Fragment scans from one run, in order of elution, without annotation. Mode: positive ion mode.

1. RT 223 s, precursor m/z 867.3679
(453.1675) 999 / (454.1708) 330 / (455.1681) 119 / (456.1732) 33

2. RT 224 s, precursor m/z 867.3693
(453.1672) 999 / (454.1706) 263 / (455.1682) 158 / (437.1972) 29

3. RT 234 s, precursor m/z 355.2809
(355.2811) 999 / (353.1927) 93 / (104.0740) 83 / (353.1314) 83 / (307.2092) 81 / (121.0998) 80
(133.0590) 78 / (280.0325) 78 / (264.3033) 76 / (339.1429) 76 / (167.0590) 75 / (282.2751) 75
(275.1613) 73 / (291.2533) 73 / (282.9107) 71 / (293.0392) 71 / (310.0974) 71 / (313.9857) 70

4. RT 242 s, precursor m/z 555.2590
(555.2599) 999 / (540.2402) 162 / (482.2290) 151 / (537.2567) 149 / (512.2316) 127 / (501.5689) 117
(479.1769) 111 / (483.2372) 104 / (513.1256) 104 / (374.8484) 100 / (432.8160) 96 / (527.2790) 94
(525.2473) 92 / (188.9364) 90 / (439.2108) 90 / (526.2459) 90 / (475.1598) 88 / (222.9260) 86

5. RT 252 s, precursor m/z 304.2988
(304.2997) 999 / (136.1094) 130 / (212.2348) 67 / (121.1020) 43 / (136.1256) 39 / (281.8773) 39
(183.0923) 37 / (87.0885) 37 / (224.1519) 37 / (242.0214) 36 / (261.0807) 36 / (259.2029) 35
(126.0711) 34 / (44.9712) 34 / (150.9497) 34 / (164.9153) 34 / (197.1571) 33 / (267.1160) 33

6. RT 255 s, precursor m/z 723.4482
(723.4470) 999 / (199.1632) 178 / (412.1468) 105 / (160.0774) 101 / (630.7590) 96 / (643.9988) 92
(653.4833) 90 / (486.1468) 86 / (544.1803) 86 / (260.9265) 78 / (362.9264) 78 / (547.0952) 77
(565.2166) 77 / (702.2569) 77 / (482.2448) 71 / (443.2546) 69 / (507.8332) 69 / (661.3572) 69

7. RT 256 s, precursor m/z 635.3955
(635.3951) 999 / (199.1744) 105 / (626.3780) 94 / (226.9528) 89 / (364.9425) 89 / (566.4427) 85
(395.1299) 81 / (266.8950) 80 / (306.8571) 78 / (335.2654) 78 / (433.8271) 78 / (479.2599) 78
(342.9582) 76 / (265.1842) 74 / (310.8901) 74 / (538.2676) 73 / (371.0856) 71 / (615.4181) 71

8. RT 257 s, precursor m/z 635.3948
(635.3946) 999 / (536.2931) 54 / (474.8217) 52 / (619.3594) 50 / (408.8201) 47 / (152.9517) 45
(489.3599) 45 / (551.5686) 45 / (362.9263) 44 / (416.0428) 44 / (501.1768) 44 / (522.9374) 44
(158.9627) 43 / (314.8470) 43 / (464.2558) 42 / (594.1571) 41 / (531.2535) 40 / (576.9451) 40

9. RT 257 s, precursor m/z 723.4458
(723.4502) 999 / (592.8528) 111 / (586.7241) 98 / (659.5875) 87 / (200.1785) 85 / (367.2082) 80
(438.1823) 73 / (549.2759) 71 / (414.7975) 69 / (437.1331) 69 / (199.1744) 65 / (337.8321) 64
(392.8109) 64 / (636.4199) 64 / (719.5067) 58 / (437.1881) 45

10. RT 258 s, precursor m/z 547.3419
(547.3442) 999 / (541.7733) 115 / (256.9138) 84 / (528.5092) 79 / (319.2270) 76 / (359.2201) 69
(91.0497) 64 / (468.1104) 64 / (472.9240) 64 / (198.9497) 63 / (274.0994) 61 / (274.9634) 61
(210.1294) 57 / (544.4263) 55 / (443.0870) 52 / (545.3594) 51

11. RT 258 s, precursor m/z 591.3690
(591.3694) 999 / (419.2167) 37 / (588.4172) 32 / (532.6855) 30 / (577.3800) 28 / (457.9392) 25
(397.1579) 24 / (400.7356) 23 / (545.9504) 23 / (243.9449) 22 / (395.1178) 21 / (552.2698) 21
(553.1916) 21 / (345.8982) 21 / (368.0170) 21 / (529.0033) 21 / (499.8320) 20 / (503.3266) 20

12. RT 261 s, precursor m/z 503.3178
(503.3189) 999 / (452.6775) 31 / (240.9205) 27 / (172.9599) 26 / (281.1894) 26 / (356.9152) 26
(179.9631) 25 / (415.2596) 25 / (307.8026) 24 / (340.9559) 24 / (398.8136) 24 / (459.1880) 24
(431.2523) 23 / (443.1288) 23 / (214.9370) 22 / (259.9725) 22 / (451.2431) 22 / (501.3275) 22

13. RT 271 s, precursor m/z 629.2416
(629.2424) 999 / (424.8953) 85 / (226.9526) 72 / (627.3145) 41 / (625.2424) 39 / (626.2504) 37
(627.3806) 37 / (430.9137) 35 / (158.9890) 33 / (398.8813) 32 / (455.9272) 32 / (158.9604) 31
(338.2128) 31 / (426.0442) 31 / (508.2550) 31 / (627.2535) 31 / (422.9482) 30 / (626.3216) 29

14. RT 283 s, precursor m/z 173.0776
(173.0791) 999 / (132.0036) 737 / (130.0074) 316 / (157.9989) 248 / (150.0124) 242 / (112.9554) 170
(116.9773) 163 / (156.1036) 127 / (130.9669) 117 / (131.9268) 117 / (106.9955) 114 / (126.9664) 101
(134.9424) 100 / (134.9774) 98 / (139.0154) 98 / (137.0052) 81 / (136.1208) 79 / (142.9976) 79

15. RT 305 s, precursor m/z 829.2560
(737.2141) 999 / (738.2097) 604 / (739.2084) 434 / (740.2098) 373 / (493.1508) 351 / (709.2235) 281
(711.2226) 212 / (829.2585) 203 / (681.2160) 196 / (754.7689) 175 / (491.1416) 170 / (519.1326) 159
(492.1319) 150 / (682.2381) 148 / (737.3051) 148 / (172.0346) 131 / (127.0451) 122 / (532.2217) 122

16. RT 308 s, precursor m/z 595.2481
(595.2509) 999 / (226.9548) 99 / (462.2538) 72 / (592.2332) 50 / (536.1411) 42 / (502.0952) 40
(593.3841) 40 / (565.0416) 37 / (306.9060) 37 / (484.6735) 35 / (464.0930) 35 / (534.1981) 35
(570.6093) 35 / (325.1823) 34 / (498.9872) 34 / (515.2289) 34 / (497.7120) 33 / (516.9244) 33

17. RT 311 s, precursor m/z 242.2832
(242.2837) 999 / (162.9691) 106 / (214.1268) 59 / (176.1495) 55 / (129.1332) 47 / (144.0015) 46
(176.9666) 45 / (177.1626) 43 / (184.0739) 41 / (212.1363) 40 / (172.9939) 37 / (183.0951) 37
(206.2011) 37 / (195.1724) 36 / (152.9689) 34 / (180.9791) 33 / (114.1352) 33 / (141.9691) 33

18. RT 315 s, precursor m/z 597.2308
(597.2336) 999 / (595.2478) 201 / (226.9459) 130 / (589.7796) 102 / (288.9178) 78 / (319.2270) 77
(583.4536) 77 / (268.1939) 72 / (576.0658) 69 / (381.9138) 67 / (239.1290) 65 / (291.9943) 65
(561.7488) 64 / (235.0319) 63 / (238.1084) 63 / (395.9492) 61 / (428.1994) 61 / (444.7811) 61

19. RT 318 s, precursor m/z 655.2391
(655.2383) 999 / (568.2300) 245 / (540.2357) 155 / (539.2272) 106 / (535.2127) 87 / (524.2464) 83
(553.2265) 75 / (569.2333) 75 / (609.2271) 74 / (525.2637) 73 / (554.2136) 70 / (509.2242) 68
(495.2354) 66 / (524.1946) 65 / (492.2051) 63 / (551.2357) 62 / (523.2017) 59 / (510.2244) 55

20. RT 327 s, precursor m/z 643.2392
(643.2409) 999 / (641.2594) 345 / (640.2501) 206 / (639.2458) 175 / (623.2505) 136 / (624.2512) 111
(226.9522) 76 / (608.2632) 73 / (590.2518) 50 / (591.2258) 48 / (507.2784) 44 / (607.2551) 32
(592.2322) 30 / (639.3959) 25 / (625.2523) 23 / (557.2303) 22 / (518.2308) 21 / (563.2301) 21

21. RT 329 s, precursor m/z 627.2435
(627.2434) 999 / (549.2170) 209 / (609.2383) 140 / (495.2038) 137 / (567.2151) 128 / (568.2323) 120
(625.2546) 120 / (503.2041) 116 / (332.2007) 110 / (624.2531) 108 / (481.2362) 103 / (550.2067) 103
(595.2225) 101 / (577.2000) 100 / (474.1979) 88 / (511.2346) 88 / (533.2173) 88 / (519.5029) 86

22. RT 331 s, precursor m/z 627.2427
(627.2450) 999 / (549.2038) 251 / (609.2312) 206 / (503.2060) 169 / (577.2063) 151 / (550.2259) 107
(610.2427) 85 / (625.2942) 79 / (539.2147) 69 / (578.2075) 68 / (625.3963) 68 / (504.1866) 67
(533.2258) 67 / (534.2302) 66 / (568.2294) 62 / (571.2753) 62 / (339.8582) 61 / (481.2184) 61

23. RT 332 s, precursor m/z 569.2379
(569.2392) 999 / (555.2257) 254 / (554.2184) 235 / (526.2239) 180 / (525.2165) 148 / (325.1466) 115
(498.2541) 104 / (495.2493) 98 / (551.2258) 98 / (507.1967) 93 / (281.9076) 91 / (439.8380) 91
(523.2307) 91 / (467.2242) 89 / (554.3113) 87 / (162.9026) 85 / (349.2118) 83 / (530.1946) 83

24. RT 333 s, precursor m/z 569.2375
(569.2390) 999 / (555.2120) 180 / (554.2150) 168 / (525.2068) 133 / (527.2380) 110 / (218.9297) 82
(552.2328) 79 / (536.2334) 77 / (522.3461) 75 / (495.4282) 67 / (427.1829) 66 / (461.2035) 65
(222.9351) 63 / (463.2274) 63 / (482.2341) 63 / (511.2343) 63 / (556.2309) 63 / (476.5843) 62

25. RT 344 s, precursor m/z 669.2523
(669.2546) 999 / (568.2321) 124 / (553.2070) 115 / (569.2297) 101 / (539.2229) 94 / (523.1995) 65
(533.2166) 58 / (551.2297) 58 / (570.2451) 56 / (595.2137) 46 / (554.2130) 45 / (519.1973) 43
(481.2242) 38 / (541.2368) 38 / (496.2462) 34 / (577.2011) 30 / (509.2100) 28 / (524.1893) 28

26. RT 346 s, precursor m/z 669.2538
(669.2535) 999 / (568.2294) 288 / (540.2333) 103 / (523.1976) 101 / (569.2328) 101 / (553.2057) 88
(539.2248) 57 / (524.1918) 55 / (552.2285) 50 / (595.2123) 48 / (554.2140) 44 / (551.2277) 43
(533.2145) 43 / (497.2167) 41 / (525.2210) 36 / (580.2718) 36 / (510.2233) 32 / (518.1952) 31

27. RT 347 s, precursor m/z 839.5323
(839.5319) 999 / (226.9498) 143 / (197.9796) 83 / (738.2114) 81 / (663.2215) 78 / (746.8283) 78
(132.9906) 76 / (790.8739) 76 / (809.4974) 76 / (765.2763) 74 / (775.8506) 74 / (837.4892) 74
(560.7539) 72 / (601.6711) 72 / (228.9992) 67 / (585.2498) 67 / (228.1988) 65 / (766.7250) 65

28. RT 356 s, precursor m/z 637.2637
(227.1996) 999 / (635.3815) 179 / (359.2780) 161 / (335.2763) 118 / (265.0319) 116 / (177.1187) 108
(467.2668) 106 / (221.1437) 99 / (519.2029) 97 / (554.2162) 97 / (269.9731) 95 / (133.0939) 93
(315.2444) 93 / (604.7897) 93 / (421.8559) 89 / (502.2199) 87 / (628.3220) 87 / (131.0696) 85

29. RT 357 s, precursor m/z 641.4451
(227.1996) 999 / (228.2043) 355 / (641.4442) 195 / (575.3788) 151 / (133.0875) 120 / (491.2003) 104
(555.2751) 104 / (229.0715) 84 / (119.1280) 83 / (465.2238) 80 / (177.1110) 77 / (549.2130) 75
(374.1861) 73 / (639.3866) 72 / (443.1834) 69 / (581.2954) 67 / (531.1683) 65 / (174.0900) 64

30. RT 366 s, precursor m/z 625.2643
(625.2667) 999 / (575.2355) 217 / (547.2184) 164 / (264.9283) 154 / (557.2170) 150 / (607.2549) 149
(502.2380) 113 / (272.1326) 111 / (608.2526) 109 / (606.2004) 106 / (547.2629) 99 / (267.2495) 92
(511.2206) 92 / (299.2626) 89 / (558.2637) 85 / (267.9821) 82 / (579.4529) 82 / (488.2379) 80

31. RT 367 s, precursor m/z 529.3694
(529.3718) 999 / (262.1432) 93 / (514.7953) 88 / (491.1535) 87 / (445.3648) 80 / (456.2502) 77
(487.2270) 75 / (527.2244) 73 / (357.1560) 72 / (366.1221) 70 / (175.0946) 68 / (227.2018) 67
(500.6691) 67 / (522.4370) 63 / (237.0715) 62 / (342.2657) 62 / (486.4366) 62 / (145.0879) 60

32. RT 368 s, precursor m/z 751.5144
(751.5156) 999 / (749.4993) 178 / (229.1950) 45 / (614.8060) 45 / (355.2727) 43 / (493.8389) 42
(301.1350) 41 / (530.2310) 41 / (591.0467) 41 / (634.4783) 41 / (731.5537) 41 / (270.3330) 40
(468.3387) 40 / (266.1834) 39 / (287.1479) 39 / (648.2838) 39 / (747.4927) 39 / (133.0847) 38

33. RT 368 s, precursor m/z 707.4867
(707.4892) 999 / (705.4808) 217 / (133.0864) 122 / (704.2413) 110 / (168.9422) 108 / (675.0885) 105
(206.1612) 95 / (288.9280) 93 / (191.1093) 89 / (644.3018) 82 / (299.0939) 80 / (247.2042) 78
(512.6705) 76 / (669.3658) 76 / (564.7672) 74 / (588.2919) 74 / (600.2465) 74 / (640.7755) 74

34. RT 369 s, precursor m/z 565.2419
(565.2444) 999 / (550.2181) 222 / (551.2186) 188 / (521.2152) 145 / (522.2194) 97 / (536.2371) 97
(562.4001) 79 / (561.4008) 77 / (464.2575) 61 / (523.2226) 57 / (537.2479) 54 / (548.2372) 54
(441.2832) 53 / (563.4021) 50 / (479.2190) 49 / (527.1511) 48 / (508.6093) 47 / (221.1378) 45

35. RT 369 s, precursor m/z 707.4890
(707.4894) 999 / (705.4718) 110 / (625.4667) 50 / (309.1974) 47 / (704.5233) 42 / (226.9468) 39
(271.0927) 38 / (199.1013) 36 / (402.2546) 36 / (243.9313) 35 / (393.8925) 35 / (475.2250) 35
(570.4808) 35 / (489.9500) 34 / (512.2740) 34 / (632.4045) 33 / (314.8787) 32 / (427.2773) 32

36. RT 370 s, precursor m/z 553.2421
(553.2449) 999 / (551.3539) 476 / (551.2296) 256 / (525.2424) 195 / (524.2033) 155 / (481.2460) 115
(440.1592) 96 / (265.9659) 92 / (295.1931) 82 / (467.1995) 79 / (525.2056) 79 / (452.2254) 77
(509.2668) 77 / (273.0526) 76 / (396.8169) 76 / (177.1123) 74 / (451.2601) 74 / (542.7744) 74

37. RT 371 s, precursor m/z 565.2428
(565.2449) 999 / (550.2220) 299 / (521.2212) 112 / (522.2203) 93 / (536.2387) 81 / (523.2335) 63
(551.2250) 49 / (493.2172) 48 / (563.3923) 45 / (562.4020) 42 / (478.2425) 40 / (519.2487) 38
(463.2035) 37 / (493.2613) 37 / (524.2146) 37 / (508.2251) 34 / (294.9422) 33 / (552.2185) 32

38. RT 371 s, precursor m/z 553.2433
(553.2407) 999 / (551.3543) 971 / (186.1211) 203 / (525.2509) 190 / (509.2604) 169 / (524.2068) 153
(551.2353) 153 / (465.1903) 151 / (453.2244) 132 / (549.8218) 121 / (407.2241) 119 / (526.2518) 110
(507.2368) 103 / (283.1720) 101 / (466.2778) 98 / (454.2288) 94 / (188.0675) 92 / (221.1319) 89

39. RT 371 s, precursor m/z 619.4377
(619.4384) 999 / (617.4214) 217 / (317.2459) 84 / (233.1926) 61 / (414.1168) 55 / (344.8757) 54
(617.5825) 51 / (133.0847) 50 / (360.8931) 49 / (552.2419) 47 / (585.4713) 47 / (134.0900) 45
(365.0413) 44 / (404.1214) 44 / (540.3058) 44 / (556.1682) 44 / (408.8080) 43 / (551.1948) 43

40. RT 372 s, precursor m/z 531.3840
(531.3825) 999 / (529.3706) 649 / (529.3138) 200 / (360.0958) 122 / (189.0815) 115 / (230.1481) 113
(361.2221) 102 / (461.8831) 98 / (472.1885) 98 / (343.2383) 93 / (442.2914) 93 / (470.8747) 89
(256.9617) 87 / (497.3036) 83 / (506.2959) 82 / (529.1866) 80 / (142.9526) 78 / (226.9408) 78

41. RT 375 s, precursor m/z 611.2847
(611.2849) 999 / (567.2643) 195 / (495.2348) 150 / (596.2567) 150 / (595.4301) 141 / (481.2278) 134
(507.2411) 129 / (565.2426) 125 / (509.2126) 120 / (583.2640) 118 / (568.2803) 117 / (269.9894) 92
(188.0237) 87 / (451.2408) 84 / (465.2553) 82 / (226.9527) 80 / (289.9301) 80 / (384.4655) 80

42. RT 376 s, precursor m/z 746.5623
(746.5584) 999 / (349.1756) 821 / (245.0061) 588 / (523.3624) 588 / (406.1282) 511 / (458.3098) 511
(216.9257) 500 / (226.9510) 488 / (228.9569) 488 / (129.9849) 477 / (265.9593) 477 / (133.0824) 466
(285.1110) 444 / (345.9611) 444 / (729.5520) 433 / (247.2010) 422 / (489.2496) 422 / (676.7595) 422

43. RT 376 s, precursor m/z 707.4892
(707.4910) 999 / (705.4736) 127 / (703.5243) 34 / (704.5374) 27 / (237.1727) 26 / (478.8026) 26
(181.0515) 23 / (253.0938) 23 / (537.2293) 23 / (566.2819) 23 / (569.0986) 23 / (226.9567) 22
(398.9489) 22 / (425.8676) 22 / (452.1698) 22 / (642.4998) 22 / (695.9896) 22 / (588.2390) 21

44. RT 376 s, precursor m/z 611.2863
(611.2877) 999 / (596.2584) 222 / (495.2390) 168 / (567.2601) 162 / (597.2634) 137 / (524.2466) 107
(597.4523) 100 / (481.2133) 92 / (593.2942) 91 / (584.2852) 78 / (568.2574) 75 / (275.2739) 73
(509.2130) 70 / (451.2434) 68 / (364.8893) 64 / (598.4310) 63 / (282.2686) 61 / (496.2455) 59

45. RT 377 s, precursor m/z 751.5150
(751.5160) 999 / (749.5014) 91 / (684.4550) 41 / (640.9016) 31 / (549.6680) 31 / (663.7345) 30
(132.9837) 29 / (580.1814) 28 / (679.3824) 28 / (294.9505) 27 / (715.9837) 27 / (736.4337) 27
(209.0374) 26 / (449.2965) 25 / (458.9836) 25 / (747.3896) 25 / (680.8721) 25 / (683.0030) 25

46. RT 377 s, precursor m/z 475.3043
(475.3072) 999 / (473.3428) 272 / (464.3184) 193 / (373.2130) 156 / (188.1006) 152 / (472.8220) 150
(210.1203) 119 / (473.2878) 119 / (320.6867) 111 / (279.2306) 109 / (464.8169) 100 / (173.0805) 98
(460.9086) 96 / (416.3029) 95 / (232.1271) 89 / (399.0801) 89 / (419.2358) 87 / (465.3235) 87

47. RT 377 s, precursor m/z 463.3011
(463.3024) 999 / (199.0936) 146 / (431.2749) 119 / (166.0856) 95 / (155.0710) 89 / (439.2705) 80
(447.1812) 77 / (377.2083) 75 / (461.2761) 69 / (287.1413) 68 / (393.2175) 68 / (127.1462) 66
(293.1996) 65 / (333.1770) 65 / (421.1656) 65 / (442.1953) 63 / (379.1613) 62 / (221.1381) 60

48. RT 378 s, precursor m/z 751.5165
(751.5168) 999 / (749.4984) 34 / (672.9448) 26 / (748.5610) 25 / (288.9317) 23 / (747.5625) 21
(358.3157) 20 / (226.9650) 20 / (280.1194) 17 / (629.8202) 17 / (684.4262) 17 / (473.1106) 17
(688.2773) 17 / (747.9016) 16 / (319.2166) 16 / (331.2147) 16 / (355.2144) 16 / (711.9584) 16

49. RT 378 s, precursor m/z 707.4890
(707.4912) 999 / (705.4738) 125 / (312.1725) 25 / (446.8869) 23 / (500.8744) 22 / (247.1951) 22
(672.4750) 21 / (628.2628) 20 / (704.5408) 20 / (317.2107) 19 / (447.7204) 19 / (473.7905) 19
(533.2835) 19 / (448.2048) 18 / (226.9471) 18 / (310.9606) 18 / (312.2675) 18 / (289.2430) 18

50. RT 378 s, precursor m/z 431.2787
(431.2801) 999 / (428.2751) 96 / (420.2759) 94 / (420.7889) 92 / (226.9490) 86 / (429.3056) 78
(406.7627) 77 / (144.0805) 72 / (155.1008) 71 / (428.7585) 62 / (105.0714) 61 / (210.1267) 61
(340.2217) 60 / (365.0911) 58 / (429.2614) 57 / (127.1575) 56 / (276.0207) 53 / (329.1863) 53

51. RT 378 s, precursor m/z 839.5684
(839.5694) 999 / (473.7731) 59 / (226.9535) 57 / (159.9693) 52 / (301.1836) 50 / (533.2605) 49
(836.5787) 49 / (757.2543) 47 / (724.3695) 46 / (715.0844) 44 / (441.2711) 43 / (718.2278) 42
(168.1388) 41 / (366.7167) 41 / (419.1790) 41 / (807.7664) 39 / (591.3666) 38 / (626.7523) 38

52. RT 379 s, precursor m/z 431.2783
(431.2799) 999 / (420.7798) 65 / (210.1208) 46 / (199.1263) 45 / (429.3251) 44 / (329.1863) 41
(127.1507) 40 / (420.2858) 35 / (232.1271) 33 / (349.2267) 29 / (411.6904) 28 / (340.2038) 25
(365.2444) 25 / (428.7963) 25 / (393.2135) 24 / (415.2581) 24 / (309.1065) 23 / (144.0804) 22

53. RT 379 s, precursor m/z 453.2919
(453.2922) 999 / (199.1296) 65 / (359.2429) 61 / (395.2289) 61 / (144.0780) 59 / (222.1512) 59
(232.1332) 59 / (254.1397) 59 / (315.2356) 59 / (450.8000) 57 / (421.2309) 55 / (366.1526) 54
(430.1910) 54 / (387.7469) 52 / (419.7535) 52 / (442.3018) 52 / (442.7979) 52 / (248.0969) 51

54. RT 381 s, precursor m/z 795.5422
(795.5427) 999 / (791.5872) 31 / (158.9639) 26 / (792.5912) 22 / (793.4789) 19 / (524.9283) 18
(175.0888) 14 / (243.9420) 14 / (716.6707) 14 / (424.9193) 13 / (616.8904) 13 / (127.1484) 13
(721.0464) 12 / (729.8807) 12 / (749.9163) 12 / (726.3309) 12 / (348.2788) 12 / (507.2952) 12

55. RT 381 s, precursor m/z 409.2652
(409.2660) 999 / (406.7609) 98 / (199.1267) 96 / (221.1359) 91 / (155.0993) 79 / (209.1871) 74
(177.1150) 67 / (402.8142) 64 / (406.2628) 64 / (307.6700) 63 / (133.0859) 60 / (398.7740) 57
(178.1256) 56 / (232.1271) 54 / (187.0481) 53 / (241.0936) 47 / (280.1093) 47 / (281.9075) 47

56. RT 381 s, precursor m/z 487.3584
(487.3604) 999 / (485.3451) 200 / (485.7905) 153 / (359.2028) 131 / (453.2919) 122 / (121.0605) 94
(360.2130) 66 / (210.1150) 63 / (133.0870) 58 / (277.0962) 58 / (383.1985) 58 / (163.1134) 57
(400.6760) 57 / (135.1245) 55 / (234.9282) 52 / (349.8853) 52 / (467.2798) 52 / (419.1665) 51

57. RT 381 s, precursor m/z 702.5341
(702.5341) 999 / (685.5167) 270 / (700.5099) 250 / (226.9475) 240 / (121.0626) 230 / (133.0837) 230
(694.9083) 176 / (353.2214) 173 / (430.9150) 160 / (700.5272) 160 / (499.2140) 153 / (645.6161) 150
(279.9261) 143 / (294.9368) 143 / (582.2253) 140 / (595.2493) 137 / (627.1953) 137 / (700.3491) 137

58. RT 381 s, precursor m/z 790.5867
(790.5858) 999 / (158.9664) 154 / (133.0893) 146 / (177.1082) 144 / (221.1408) 135 / (132.0764) 119
(742.0180) 101 / (309.1835) 97 / (321.9353) 97 / (117.0625) 95 / (359.0128) 93 / (491.2506) 93
(698.9698) 91 / (371.1585) 89 / (247.2012) 87 / (693.5291) 85 / (254.0984) 83 / (564.1478) 83

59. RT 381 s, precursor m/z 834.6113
(834.6165) 999 / (441.2943) 373 / (253.1539) 225 / (226.9547) 221 / (313.1718) 205 / (432.1913) 205
(257.0926) 201 / (220.9426) 193 / (543.7115) 193 / (421.1859) 180 / (669.4536) 177 / (435.1547) 173
(817.5813) 173 / (566.8882) 169 / (311.0130) 165 / (771.8259) 160 / (249.9216) 152 / (765.7171) 152

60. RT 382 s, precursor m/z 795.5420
(795.5433) 999 / (792.6079) 29 / (791.5822) 25 / (793.5987) 17 / (792.5696) 16 / (793.5308) 13
(162.1236) 13 / (176.0255) 11 / (772.3238) 11 / (177.1124) 11 / (107.9655) 11 / (493.7197) 11
(221.1409) 11 / (638.2391) 11 / (624.7903) 10 / (353.2252) 10 / (232.0847) 10 / (397.2812) 10

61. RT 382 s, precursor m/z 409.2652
(409.2661) 999 / (177.1124) 91 / (133.0859) 86 / (406.2542) 81 / (221.1390) 72 / (407.3126) 64
(312.9888) 52 / (254.9378) 51 / (378.3363) 51 / (132.0925) 50 / (343.7217) 49 / (146.0893) 48
(144.0756) 45 / (406.7665) 45 / (199.1267) 44 / (398.2776) 44 / (155.0982) 42 / (386.1027) 41

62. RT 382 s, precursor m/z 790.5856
(790.5872) 999 / (177.1126) 386 / (419.1858) 276 / (179.9659) 250 / (574.5528) 241 / (125.1367) 228
(709.4643) 219 / (591.3518) 210 / (449.2333) 206 / (774.5655) 206 / (363.9510) 202 / (320.1488) 188
(691.1937) 184 / (265.1570) 180 / (366.2555) 180 / (707.4672) 180 / (316.3002) 175 / (597.0912) 175

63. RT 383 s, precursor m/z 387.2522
(387.2516) 999 / (385.2910) 116 / (332.6614) 94 / (323.7342) 93 / (321.1646) 81 / (384.7527) 78
(265.1682) 73 / (221.1498) 72 / (267.9301) 72 / (341.1290) 72 / (385.3366) 72 / (371.2238) 68
(102.0656) 67 / (280.2126) 67 / (384.2436) 67 / (205.0882) 63 / (385.2564) 62 / (297.0770) 59

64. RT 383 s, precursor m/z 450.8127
(442.3018) 999 / (351.2017) 739 / (442.7987) 468 / (254.1461) 318 / (226.9439) 312 / (210.1151) 306
(314.1589) 300 / (395.0865) 300 / (125.1367) 283 / (443.7955) 283 / (105.0979) 277 / (173.0753) 271
(352.2048) 271 / (161.1141) 266 / (385.1725) 266 / (166.0934) 254 / (307.1746) 254 / (367.2694) 248

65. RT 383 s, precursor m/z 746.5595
(746.5611) 999 / (729.5541) 91 / (177.1108) 90 / (729.5352) 85 / (187.0565) 64 / (523.3385) 56
(226.9474) 50 / (673.1411) 50 / (129.9851) 49 / (437.1460) 49 / (543.8976) 49 / (668.8878) 49
(239.1416) 48 / (351.1599) 48 / (516.2238) 48 / (255.9484) 47 / (498.9610) 47 / (269.9604) 46

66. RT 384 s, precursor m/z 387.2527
(387.2524) 999 / (380.7871) 90 / (384.7521) 76 / (385.6533) 66 / (232.1333) 65 / (385.2526) 62
(274.1063) 59 / (304.1406) 59 / (105.0714) 58 / (175.0947) 54 / (301.1319) 54 / (362.7366) 54
(149.0219) 53 / (385.7393) 52 / (267.1652) 49 / (384.2453) 49 / (133.0877) 48 / (151.1628) 48

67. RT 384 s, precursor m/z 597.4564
(595.3818) 999 / (597.4578) 560 / (415.2553) 480 / (133.0864) 263 / (221.1423) 200 / (497.3307) 159
(177.1142) 133 / (554.4453) 130 / (127.1481) 128 / (227.2359) 123 / (595.2477) 123 / (271.2629) 105
(113.1340) 99 / (263.1530) 99 / (371.2164) 99 / (558.2219) 95 / (595.2831) 95 / (375.2614) 89

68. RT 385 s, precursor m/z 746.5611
(746.5614) 999 / (729.5391) 111 / (744.4368) 54 / (129.0112) 50 / (221.1396) 48 / (730.5342) 48
(707.8698) 39 / (714.7228) 39 / (376.9131) 38 / (583.2971) 36 / (692.8378) 36 / (226.0903) 35
(687.9901) 35 / (703.4076) 35 / (267.1944) 35 / (627.8287) 35 / (637.4149) 35 / (135.0135) 34

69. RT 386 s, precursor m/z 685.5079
(683.4343) 999 / (685.5078) 666 / (133.0848) 426 / (177.1101) 333 / (221.1313) 288 / (265.1648) 253
(503.3067) 234 / (315.2889) 229 / (271.2617) 195 / (683.4989) 182 / (683.2903) 173 / (609.8857) 164
(504.3183) 162 / (240.1549) 154 / (535.4222) 154 / (266.1638) 151 / (418.8811) 136 / (513.2383) 134

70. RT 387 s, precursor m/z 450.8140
(351.2048) 999 / (442.8026) 939 / (450.8162) 899 / (345.7465) 709 / (155.0932) 559 / (442.3051) 559
(301.2178) 539 / (370.1429) 539 / (250.9451) 529 / (232.1222) 519 / (283.1820) 509 / (365.2351) 509
(277.1060) 500 / (296.1855) 480 / (351.7083) 480 / (227.9522) 470 / (318.9780) 470 / (410.8224) 450

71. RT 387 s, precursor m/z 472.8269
(464.3179) 999 / (373.2081) 639 / (374.2206) 582 / (464.8155) 417 / (471.2725) 386 / (384.2275) 340
(210.1178) 324 / (330.2262) 319 / (470.2701) 314 / (188.1033) 309 / (389.7676) 304 / (287.1748) 299
(399.1395) 293 / (465.3167) 293 / (301.1211) 278 / (277.9548) 273 / (462.8373) 273 / (373.7185) 263

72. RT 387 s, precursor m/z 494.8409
(210.1130) 999 / (395.2245) 635 / (486.3326) 583 / (333.1854) 552 / (461.2673) 552 / (492.7999) 541
(477.7360) 520 / (287.0500) 510 / (483.8587) 510 / (301.2281) 500 / (353.1351) 500 / (188.1057) 489
(254.1395) 489 / (303.1102) 489 / (103.0491) 479 / (295.1041) 479 / (487.3454) 468 / (450.0137) 437

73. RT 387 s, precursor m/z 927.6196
(927.6226) 999 / (158.9638) 126 / (922.9894) 124 / (923.6765) 118 / (598.7454) 114 / (135.0041) 94
(787.9436) 94 / (473.8289) 92 / (764.6597) 92 / (909.4274) 88 / (883.3229) 86 / (459.0174) 84
(636.8968) 84 / (795.5261) 84 / (804.1775) 84 / (924.0202) 84 / (449.6971) 82 / (538.8309) 80

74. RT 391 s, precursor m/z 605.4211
(605.4221) 999 / (283.1820) 51 / (497.8781) 50 / (200.9647) 49 / (364.9461) 47 / (334.2281) 46
(226.9497) 45 / (602.5383) 43 / (100.1165) 42 / (575.9127) 42 / (373.1702) 39 / (107.0821) 38
(333.2390) 38 / (603.3123) 37 / (602.4385) 34 / (603.5119) 33 / (313.0237) 32 / (479.1595) 32

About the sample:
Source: Cyanobacteria
Acquired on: maXis
Preparation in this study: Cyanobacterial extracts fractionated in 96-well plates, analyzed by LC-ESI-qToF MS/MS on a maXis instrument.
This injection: method: LC-ESI-qToF MS/MS, maXis
Data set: Cyanobacteria
